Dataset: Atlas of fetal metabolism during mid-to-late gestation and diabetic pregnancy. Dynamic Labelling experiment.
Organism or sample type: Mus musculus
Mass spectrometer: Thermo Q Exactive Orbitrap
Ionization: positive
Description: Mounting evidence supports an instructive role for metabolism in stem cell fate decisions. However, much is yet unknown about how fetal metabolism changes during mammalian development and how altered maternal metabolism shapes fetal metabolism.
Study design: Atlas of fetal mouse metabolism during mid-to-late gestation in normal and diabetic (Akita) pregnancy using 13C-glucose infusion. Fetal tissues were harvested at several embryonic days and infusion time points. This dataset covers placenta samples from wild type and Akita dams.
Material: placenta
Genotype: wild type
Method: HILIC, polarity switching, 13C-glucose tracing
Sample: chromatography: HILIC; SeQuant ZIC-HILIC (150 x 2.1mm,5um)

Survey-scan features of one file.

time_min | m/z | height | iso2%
11.73 | 130.0861 | 5.3e4 | -
11.73 | 175.1439 | 7.8e3 | -
11.73 | 264.8886 | 6.4e3 | -
11.73 | 202.9333 | 5.5e3 | -
11.73 | 714.7251 | 4.9e3 | -
11.73 | 240.1700 | 4.2e3 | -
11.73 | 423.9595 | 3.7e3 | -
11.73 | 304.8808 | 3.7e3 | -
11.73 | 247.9640 | 3.3e3 | -
11.73 | 392.2861 | 3.2e3 | -
11.73 | 209.1536 | 3.2e3 | -
11.79 | 112.1083 | 1.2e4 | -
11.79 | 250.8912 | 1.1e4 | -
11.79 | 190.1567 | 1.1e4 | -
11.79 | 144.1381 | 9.0e3 | -
11.79 | 244.9320 | 7.3e3 | -
11.79 | 177.1272 | 3.7e3 | -
11.79 | 124.0869 | 3.3e3 | -
11.79 | 346.8803 | 2.9e3 | -
11.79 | 194.1366 | 2.6e3 | -
11.84 | 274.9095 | 4.8e4 | -
11.84 | 168.9458 | 4.0e4 | -
11.84 | 204.9222 | 5.7e3 | -
11.84 | 253.1791 | 3.2e3 | -
11.84 | 424.8616 | 3.1e3 | -
11.84 | 208.9339 | 2.9e3 | -
11.84 | 228.0060 | 2.7e3 | -
11.84 | 154.1225 | 2.6e3 | -
11.84 | 255.0685 | 2.5e3 | -
11.90 | 234.9172 | 7.3e4 | -
11.90 | 224.8806 | 8.9e3 | -
11.90 | 317.9962 | 7.8e3 | -
11.90 | 266.9139 | 7.4e3 | -
11.90 | 290.8832 | 6.7e3 | -
11.90 | 115.9642 | 4.9e3 | -
11.90 | 316.1873 | 4.8e3 | -
11.90 | 290.8523 | 4.1e3 | -
11.90 | 318.9378 | 3.3e3 | -
11.90 | 204.9126 | 2.8e3 | -
11.90 | 278.9023 | 2.8e3 | -
11.90 | 388.2528 | 2.7e3 | -
11.90 | 141.1271 | 2.6e3 | -
11.96 | 112.1162 | 9.8e3 | -
11.96 | 146.9253 | 5.1e3 | -
11.96 | 138.0911 | 3.6e3 | -
11.96 | 366.8716 | 3.3e3 | -
11.96 | 128.9484 | 3.1e3 | -
11.96 | 402.8812 | 2.7e3 | -
11.96 | 156.9904 | 2.7e3 | -
12.01 | 184.8886 | 1.4e4 | -
12.01 | 362.0221 | 8.6e3 | -
12.01 | 446.8451 | 5.9e3 | -
12.01 | 397.9984 | 3.1e3 | -
12.01 | 97.0400 | 2.5e3 | -
12.01 | 216.0947 | 2.3e3 | -
12.07 | 88.1125 | 2.2e4 | -
12.07 | 340.8811 | 2.0e4 | -
12.07 | 296.0508 | 1.5e4 | -
12.07 | 208.9385 | 4.1e3 | -
12.07 | 402.0144 | 3.9e3 | -
12.07 | 124.0968 | 2.9e3 | -
12.07 | 136.1119 | 2.7e3 | -
12.12 | 487.2119 | 2.2e4 | -
12.12 | 422.8639 | 4.6e3 | -
12.12 | 133.1010 | 3.5e3 | -
12.18 | 144.1017 | 8.2e4 | -
12.18 | 347.1416 | 2.2e4 | -
12.18 | 212.0790 | 1.2e4 | -
12.18 | 380.8734 | 9.9e3 | -
12.18 | 509.1938 | 6.4e3 | -
12.18 | 486.8364 | 2.9e3 | -
12.18 | 133.0858 | 2.8e3 | -
12.18 | 152.0704 | 2.7e3 | -
12.23 | 325.1596 | 6.9e4 | -
12.23 | 112.1161 | 8.7e3 | -
12.23 | 369.1233 | 7.0e3 | -
12.23 | 143.1177 | 6.5e3 | -
12.23 | 391.1052 | 4.3e3 | -
12.23 | 163.1075 | 3.4e3 | -
12.23 | 130.9576 | 3.4e3 | -
12.23 | 354.2093 | 3.3e3 | -
12.23 | 151.0752 | 3.1e3 | -
12.23 | 151.0864 | 2.9e3 | -
12.29 | 144.9272 | 6.3e4 | -
12.29 | 372.2151 | 3.3e4 | -
12.29 | 183.1100 | 3.0e4 | -
12.29 | 205.0920 | 2.1e4 | -
12.29 | 84.0813 | 1.4e4 | -
12.29 | 116.1070 | 1.0e4 | -
12.29 | 245.0840 | 8.9e3 | -
12.29 | 304.8986 | 5.0e3 | -
12.29 | 171.1010 | 3.2e3 | -
12.29 | 170.0810 | 3.1e3 | -
12.29 | 300.8841 | 3.0e3 | -
12.35 | 98.0968 | 1.5e4 | -
12.35 | 112.0759 | 7.4e3 | -
12.35 | 162.1254 | 5.9e3 | -
12.35 | 376.0165 | 3.8e3 | -
12.35 | 332.1845 | 3.0e3 | -
12.40 | 357.9884 | 6.9e3 | -
12.40 | 421.1721 | 4.6e3 | -
12.40 | 356.8546 | 3.9e3 | -
12.40 | 76.0762 | 3.6e3 | -
12.40 | 120.0557 | 3.2e3 | -
12.40 | 218.9359 | 3.1e3 | -
12.46 | 129.9568 | 5.6e3 | -
12.46 | 438.8401 | 5.0e3 | -
12.46 | 709.7881 | 4.4e3 | -
12.46 | 273.9593 | 3.9e3 | -
12.46 | 240.9299 | 3.4e3 | -
12.46 | 227.2002 | 3.2e3 | -
12.46 | 452.8790 | 3.0e3 | -
12.46 | 268.1033 | 3.0e3 | -
12.46 | 223.1685 | 2.8e3 | -
12.51 | 112.0758 | 7.5e3 | -
12.51 | 378.8735 | 5.8e3 | -
12.51 | 230.9159 | 4.1e3 | -
12.57 | 117.1023 | 2.2e4 | -
12.57 | 103.0868 | 6.5e3 | -
12.57 | 335.1566 | 6.2e3 | -
12.57 | 140.9588 | 5.7e3 | -
12.57 | 406.2015 | 5.5e3 | -
12.57 | 360.8630 | 4.2e3 | -
12.57 | 400.8553 | 4.1e3 | -
12.57 | 375.9361 | 4.1e3 | -
12.57 | 318.8991 | 4.0e3 | -
12.57 | 311.9441 | 3.4e3 | -
12.57 | 256.9330 | 3.4e3 | -
12.57 | 382.8756 | 2.6e3 | -
12.63 | 374.9023 | 1.9e4 | -
12.63 | 202.0681 | 5.5e3 | -
12.63 | 362.8965 | 5.4e3 | -
12.63 | 256.9831 | 3.5e3 | -
12.63 | 378.9002 | 3.3e3 | -
12.63 | 203.0524 | 2.7e3 | -
12.68 | 664.7833 | 2.7e4 | -
12.68 | 124.1121 | 4.3e3 | -
12.74 | 143.0394 | 8.9e4 | -
12.74 | 388.0215 | 8.0e4 | -
12.74 | 555.1451 | 5.9e4 | -
12.74 | 286.0550 | 5.5e4 | -
12.74 | 276.0706 | 5.4e4 | -
12.74 | 410.0033 | 4.3e4 | -
12.74 | 236.0723 | 3.9e4 | -
12.74 | 206.1516 | 3.4e4 | -
12.74 | 258.0601 | 3.3e4 | -
12.74 | 360.0316 | 2.5e4 | -
12.74 | 431.9854 | 2.1e4 | -
12.74 | 194.0445 | 2.0e4 | -
12.74 | 212.0558 | 1.9e4 | -
12.74 | 209.0683 | 1.7e4 | -
12.74 | 261.1204 | 1.3e4 | -
12.74 | 112.1165 | 1.1e4 | -
12.74 | 187.0962 | 3.4e3 | -
12.79 | 95.0607 | 6.7e4 | -
12.79 | 445.1636 | 1.6e4 | -
12.79 | 599.1083 | 8.2e3 | -
12.79 | 113.1092 | 7.0e3 | -
12.79 | 140.1068 | 4.5e3 | -
12.79 | 280.0958 | 4.5e3 | -
12.79 | 173.1364 | 4.3e3 | -
12.79 | 200.1279 | 3.2e3 | -
12.85 | 212.0863 | 4.8e4 | -
12.85 | 212.0751 | 6.9e3 | -
12.85 | 129.0909 | 5.5e3 | -
12.85 | 369.0221 | 4.5e3 | -
12.85 | 186.1850 | 4.2e3 | -
12.85 | 137.0247 | 3.8e3 | -
12.85 | 240.1224 | 3.3e3 | -
12.90 | 112.0758 | 2.8e4 | -
12.90 | 130.0810 | 2.1e4 | -
12.90 | 144.9928 | 1.2e4 | -
12.90 | 202.6467 | 5.9e3 | -
12.90 | 165.0907 | 4.2e3 | -
12.90 | 258.1095 | 3.8e3 | -
12.90 | 133.0858 | 3.7e3 | -
12.90 | 126.0550 | 3.4e3 | -
12.96 | 527.2501 | 5.7e4 | -
12.96 | 402.1635 | 5.2e4 | -
12.96 | 185.0684 | 4.6e4 | -
12.96 | 399.1555 | 3.6e4 | -
12.96 | 213.0939 | 3.6e4 | -
12.96 | 297.0402 | 3.3e4 | -
12.96 | 207.0503 | 3.0e4 | -
12.96 | 184.0900 | 2.8e4 | -
12.96 | 101.1076 | 2.7e4 | -
12.96 | 423.1815 | 2.6e4 | -
12.96 | 214.6465 | 2.2e4 | -
12.96 | 311.0345 | 2.0e4 | -
12.96 | 385.0275 | 1.7e4 | -
12.96 | 315.1995 | 1.4e4 | -
12.96 | 479.1216 | 1.4e4 | -
12.96 | 417.1214 | 1.3e4 | -
12.96 | 307.0503 | 1.1e4 | -
12.96 | 229.0738 | 1.1e4 | -
12.96 | 207.0919 | 1.1e4 | -
12.96 | 289.0526 | 1.0e4 | -
12.96 | 152.0678 | 9.8e3 | -
12.96 | 189.0812 | 9.6e3 | -
12.96 | 424.1451 | 8.2e3 | -
12.96 | 553.1143 | 8.0e3 | -
12.96 | 111.0919 | 7.9e3 | -
12.96 | 375.1369 | 7.9e3 | -
12.96 | 337.1814 | 7.8e3 | -
12.96 | 425.0199 | 7.8e3 | -
12.96 | 502.9968 | 7.8e3 | -
12.96 | 198.1234 | 5.2e3 | -
12.96 | 292.0347 | 4.9e3 | -
12.96 | 460.1217 | 4.8e3 | -
12.96 | 215.1021 | 4.5e3 | -
12.96 | 501.1035 | 4.2e3 | -
13.01 | 147.1067 | 3.9e4 | -
13.01 | 148.1097 | 3.9e4 | -
13.01 | 465.1272 | 2.4e4 | -
13.01 | 251.0540 | 1.5e4 | -
13.01 | 131.0832 | 1.1e4 | -
13.01 | 363.0456 | 1.1e4 | -
13.01 | 247.0425 | 9.4e3 | -
13.01 | 285.0686 | 8.5e3 | -
13.01 | 354.0348 | 7.5e3 | -
13.01 | 249.0349 | 6.7e3 | -
13.01 | 570.2501 | 6.3e3 | -
13.01 | 236.0810 | 5.8e3 | -
13.01 | 170.0916 | 5.6e3 | -
13.01 | 171.1088 | 5.4e3 | -
13.01 | 523.0851 | 5.3e3 | -
13.01 | 138.0660 | 4.5e3 | -
13.01 | 273.0677 | 4.2e3 | -
13.01 | 279.1006 | 3.8e3 | -
13.01 | 85.0652 | 3.8e3 | -
13.01 | 113.1186 | 3.0e3 | -
13.06 | 95.0607 | 6.4e4 | -
13.06 | 337.0324 | 2.7e4 | -
13.06 | 128.0706 | 2.0e4 | -
13.06 | 130.0822 | 1.2e4 | -
13.06 | 333.0164 | 1.0e4 | -
13.06 | 354.9984 | 8.6e3 | -
13.06 | 505.1191 | 6.8e3 | -
13.06 | 571.0903 | 5.3e3 | -
13.06 | 232.0400 | 4.7e3 | -
13.06 | 99.0443 | 4.6e3 | -
13.06 | 289.0272 | 4.4e3 | -
13.06 | 203.1502 | 4.0e3 | -
13.06 | 161.1362 | 3.8e3 | -
13.06 | 130.1225 | 3.7e3 | -
13.06 | 200.1839 | 2.9e3 | -
13.12 | 442.9962 | 4.6e3 | -
13.12 | 183.1378 | 4.0e3 | -
13.12 | 133.1010 | 3.6e3 | -
13.12 | 151.0865 | 3.3e3 | -
13.17 | 403.0041 | 1.1e4 | -
13.17 | 113.1092 | 5.9e3 | -
13.17 | 421.1717 | 3.8e3 | -
13.17 | 142.0262 | 3.4e3 | -
13.23 | 354.2091 | 3.6e3 | -
13.23 | 124.0968 | 3.2e3 | -
13.28 | 202.0681 | 3.5e3 | -
13.28 | 102.1280 | 3.3e3 | -
13.34 | 369.2484 | 1.3e4 | -
13.34 | 99.0920 | 4.8e3 | -
13.34 | 124.9375 | 3.9e3 | -
13.34 | 255.2308 | 3.4e3 | -
13.34 | 157.1333 | 2.9e3 | -
13.39 | 120.0236 | 4.8e4 | -
13.39 | 185.1281 | 1.4e4 | -
13.39 | 204.9221 | 3.9e3 | -
13.45 | 116.0706 | 9.0e4 | -
13.45 | 234.9171 | 5.9e4 | -
13.45 | 179.1281 | 4.5e4 | -
13.45 | 357.2485 | 3.6e4 | -
13.45 | 168.9458 | 3.1e4 | -
13.45 | 186.9116 | 2.5e4 | -
13.45 | 296.0507 | 1.4e4 | -
13.45 | 174.1235 | 1.1e4 | -
13.45 | 157.1221 | 4.6e3 | -
13.45 | 188.1283 | 4.5e3 | -
13.45 | 197.1167 | 4.0e3 | -
13.45 | 140.1067 | 3.8e3 | -
13.45 | 151.0751 | 3.5e3 | -
13.45 | 452.3200 | 3.3e3 | -
13.45 | 178.0349 | 3.2e3 | -
13.45 | 202.1067 | 2.8e3 | -
13.50 | 213.0938 | 2.4e4 | -
13.50 | 157.1082 | 2.3e4 | -
13.50 | 252.0245 | 1.7e4 | -
13.50 | 70.0647 | 1.4e4 | -
13.50 | 260.1710 | 1.3e4 | -
13.50 | 175.1068 | 1.2e4 | -
13.50 | 266.8960 | 7.5e3 | -
13.50 | 175.1333 | 6.6e3 | -
13.50 | 163.0292 | 4.5e3 | -
13.50 | 213.6385 | 4.2e3 | -
13.50 | 156.9804 | 3.9e3 | -
13.50 | 140.9587 | 3.7e3 | -
13.50 | 178.9857 | 3.4e3 | -
13.56 | 197.1006 | 8.8e4 | -
13.56 | 386.2055 | 8.6e4 | -
13.56 | 130.0973 | 6.0e4 | -
13.56 | 219.0822 | 5.6e4 | -
13.56 | 179.0897 | 2.4e4 | -
13.56 | 219.1081 | 1.6e4 | -
13.56 | 114.1026 | 1.2e4 | -
13.56 | 241.0638 | 8.6e3 | -
13.56 | 112.1162 | 8.5e3 | -
13.56 | 259.0748 | 8.1e3 | -
13.56 | 213.0743 | 7.1e3 | -
13.56 | 235.0563 | 6.9e3 | -
13.56 | 184.9195 | 6.2e3 | -
13.56 | 180.0737 | 5.7e3 | -
13.56 | 172.1692 | 3.8e3 | -
13.56 | 250.9994 | 3.2e3 | -
13.61 | 90.0917 | 3.5e4 | -
13.61 | 175.1091 | 2.6e4 | -
13.61 | 70.0650 | 1.4e4 | -
13.61 | 175.1311 | 1.1e4 | -
13.61 | 175.1037 | 7.3e3 | -
13.61 | 325.0459 | 7.3e3 | -
13.61 | 365.0379 | 5.7e3 | -
13.61 | 180.9037 | 4.4e3 | -
13.61 | 423.9603 | 4.2e3 | -
13.61 | 198.1234 | 4.0e3 | -
13.61 | 294.2055 | 3.9e3 | -
13.61 | 253.0956 | 3.8e3 | -
13.61 | 130.0320 | 3.5e3 | -
13.61 | 96.0448 | 2.9e3 | -
13.67 | 250.8912 | 9.5e3 | -
13.67 | 115.0867 | 4.8e3 | -
13.67 | 224.8806 | 4.7e3 | -
13.67 | 194.0796 | 4.0e3 | -
13.67 | 274.9932 | 3.6e3 | -
13.67 | 162.9066 | 3.0e3 | -
13.72 | 95.0607 | 6.5e4 | -
13.72 | 226.9038 | 1.5e4 | -
13.72 | 460.8212 | 6.8e3 | -
13.72 | 402.0143 | 4.6e3 | -
13.72 | 138.0910 | 3.6e3 | -
13.72 | 209.1535 | 3.5e3 | -
13.83 | 104.0943 | 1.7e4 | -
13.83 | 104.1175 | 1.4e4 | -
13.83 | 290.8832 | 8.4e3 | -
13.83 | 357.9881 | 7.8e3 | -
13.83 | 230.9159 | 6.2e3 | -
13.83 | 146.9253 | 6.0e3 | -
13.83 | 279.1005 | 4.5e3 | -
13.83 | 445.1181 | 4.5e3 | -
13.83 | 212.0618 | 3.1e3 | -
13.88 | 104.1026 | 5.5e4 | -
13.88 | 104.1010 | 3.6e4 | -
13.88 | 104.1187 | 2.5e4 | -
13.88 | 104.0968 | 2.2e4 | -
13.88 | 380.8730 | 7.4e3 | -
13.88 | 266.9138 | 7.1e3 | -
13.88 | 382.8448 | 5.1e3 | -
13.88 | 264.8885 | 4.8e3 | -
13.88 | 158.0962 | 4.0e3 | -
13.88 | 103.0868 | 3.9e3 | -
13.88 | 99.0920 | 3.5e3 | -
13.94 | 105.1042 | 8.7e4 | -
13.94 | 274.9095 | 3.7e4 | -
13.94 | 340.8810 | 1.8e4 | -
13.94 | 151.6253 | 1.1e4 | -
13.94 | 148.0965 | 1.0e4 | -
13.94 | 317.9959 | 6.6e3 | -
13.94 | 466.8274 | 5.5e3 | -
13.94 | 129.9568 | 5.2e3 | -
13.94 | 421.1720 | 5.1e3 | -
13.94 | 234.0701 | 5.1e3 | -
13.94 | 99.0807 | 4.9e3 | -
13.94 | 332.1843 | 4.7e3 | -
13.94 | 242.8779 | 3.7e3 | -
13.99 | 104.0225 | 8.3e3 | -
13.99 | 334.9095 | 5.7e3 | -
13.99 | 182.0843 | 5.0e3 | -
13.99 | 446.8442 | 4.8e3 | -
13.99 | 388.2528 | 4.3e3 | -
13.99 | 288.1433 | 3.4e3 | -
14.05 | 104.1001 | 1.6e4 | -
14.05 | 362.0221 | 9.1e3 | -
14.05 | 112.1084 | 9.1e3 | -
14.05 | 304.8987 | 4.9e3 | -
14.05 | 476.8501 | 4.2e3 | -
14.05 | 318.8992 | 3.1e3 | -
14.10 | 104.1115 | 6.6e4 | -
14.10 | 104.1136 | 2.0e4 | -
14.16 | 113.1155 | 9.1e4 | -
14.16 | 116.1070 | 8.9e3 | -
14.16 | 292.8752 | 4.5e3 | -
14.27 | 332.8675 | 4.4e3 | -
14.27 | 213.0356 | 2.6e3 | -
14.33 | 178.9858 | 3.1e3 | -
14.33 | 131.1178 | 3.0e3 | -
14.33 | 339.3438 | 2.9e3 | -
14.38 | 112.1083 | 8.5e3 | -
14.38 | 123.5942 | 8.2e3 | -
14.38 | 202.8853 | 3.4e3 | -
14.38 | 124.9375 | 3.2e3 | -
14.44 | 404.1738 | 1.4e4 | -
14.44 | 268.1623 | 5.3e3 | -
14.44 | 247.1777 | 4.7e3 | -
14.44 | 126.0546 | 4.1e3 | -
